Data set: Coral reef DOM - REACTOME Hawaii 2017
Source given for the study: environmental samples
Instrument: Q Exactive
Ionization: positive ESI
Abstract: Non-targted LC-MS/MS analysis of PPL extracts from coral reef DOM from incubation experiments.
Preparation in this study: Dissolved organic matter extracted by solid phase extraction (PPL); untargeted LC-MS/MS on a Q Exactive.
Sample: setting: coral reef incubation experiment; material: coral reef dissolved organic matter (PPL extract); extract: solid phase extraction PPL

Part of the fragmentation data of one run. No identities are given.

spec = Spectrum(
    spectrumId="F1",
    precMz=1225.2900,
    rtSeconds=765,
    mz_values=[91.057, 286.010, 299.060, 301.059, 355.070, 356.072, 357.069, 359.028, 361.028, 1225.299],
    intensity_values=[999, 380, 490, 459, 687, 580, 550, 503, 438, 433]
)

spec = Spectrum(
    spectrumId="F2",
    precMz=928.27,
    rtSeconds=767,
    mz_values=[91.057, 285.008, 287.006, 299.061, 301.060, 355.070, 356.070, 357.068, 359.028, 361.026],
    intensity_values=[999, 326, 361, 399, 360, 500, 307, 653, 291, 432]
)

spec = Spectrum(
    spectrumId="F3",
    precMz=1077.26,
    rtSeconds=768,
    mz_values=[91.057, 285.008, 286.009, 299.060, 301.058, 355.070, 356.071, 357.068, 361.026, 1077.263],
    intensity_values=[684, 276, 254, 354, 300, 330, 332, 443, 310, 999]
)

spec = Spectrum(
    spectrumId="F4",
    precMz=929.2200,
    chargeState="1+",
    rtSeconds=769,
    mz_values=[91.057, 91.924, 299.060, 348.777, 356.072, 358.068, 361.027, 428.173, 505.890, 929.223],
    intensity_values=[280, 66, 92, 71, 114, 114, 104, 66, 65, 999]
)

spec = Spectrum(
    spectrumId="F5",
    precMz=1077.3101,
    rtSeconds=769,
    mz_values=[91.057, 285.008, 299.061, 300.062, 301.060, 355.070, 356.071, 357.068, 359.030, 361.027],
    intensity_values=[999, 383, 440, 386, 355, 447, 367, 526, 319, 411]
)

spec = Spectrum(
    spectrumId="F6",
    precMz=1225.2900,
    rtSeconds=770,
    mz_values=[91.057, 167.055, 285.008, 299.061, 301.058, 355.070, 356.071, 357.068, 359.029, 361.026],
    intensity_values=[999, 336, 459, 447, 392, 504, 466, 488, 386, 420]
)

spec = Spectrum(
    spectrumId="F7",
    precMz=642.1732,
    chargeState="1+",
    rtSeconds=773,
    mz_values=[91.057, 163.061, 181.071, 237.079, 253.074, 299.061, 327.093, 355.071, 371.065, 593.120],
    intensity_values=[317, 239, 518, 999, 231, 659, 413, 280, 336, 286]
)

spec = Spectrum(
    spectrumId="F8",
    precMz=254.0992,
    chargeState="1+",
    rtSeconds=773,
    mz_values=[86.060, 87.044, 101.060, 172.097, 186.113, 194.079, 208.133, 222.113, 254.099],
    intensity_values=[26, 537, 28, 999, 26, 63, 44, 61, 125]
)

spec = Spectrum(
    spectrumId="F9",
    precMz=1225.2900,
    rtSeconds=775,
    mz_values=[91.057, 285.010, 299.060, 301.058, 355.071, 356.072, 357.068, 359.029, 360.029, 1225.304],
    intensity_values=[999, 388, 385, 358, 520, 376, 490, 450, 343, 342]
)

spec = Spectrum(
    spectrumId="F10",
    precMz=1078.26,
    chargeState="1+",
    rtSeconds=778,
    mz_values=[91.057, 287.007, 299.061, 301.059, 356.071, 357.068, 358.068, 359.068, 361.027, 1078.263],
    intensity_values=[332, 102, 75, 72, 102, 153, 71, 68, 103, 999]
)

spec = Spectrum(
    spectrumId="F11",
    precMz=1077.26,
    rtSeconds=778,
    mz_values=[91.057, 167.055, 285.009, 299.061, 301.059, 355.067, 356.071, 357.068, 361.027, 1077.260],
    intensity_values=[876, 312, 283, 363, 313, 354, 397, 375, 298, 999]
)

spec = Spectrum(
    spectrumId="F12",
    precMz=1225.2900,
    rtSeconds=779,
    mz_values=[91.057, 285.008, 299.060, 301.060, 355.069, 356.069, 357.069, 360.029, 361.026, 1225.300],
    intensity_values=[999, 405, 413, 439, 471, 378, 511, 374, 395, 360]
)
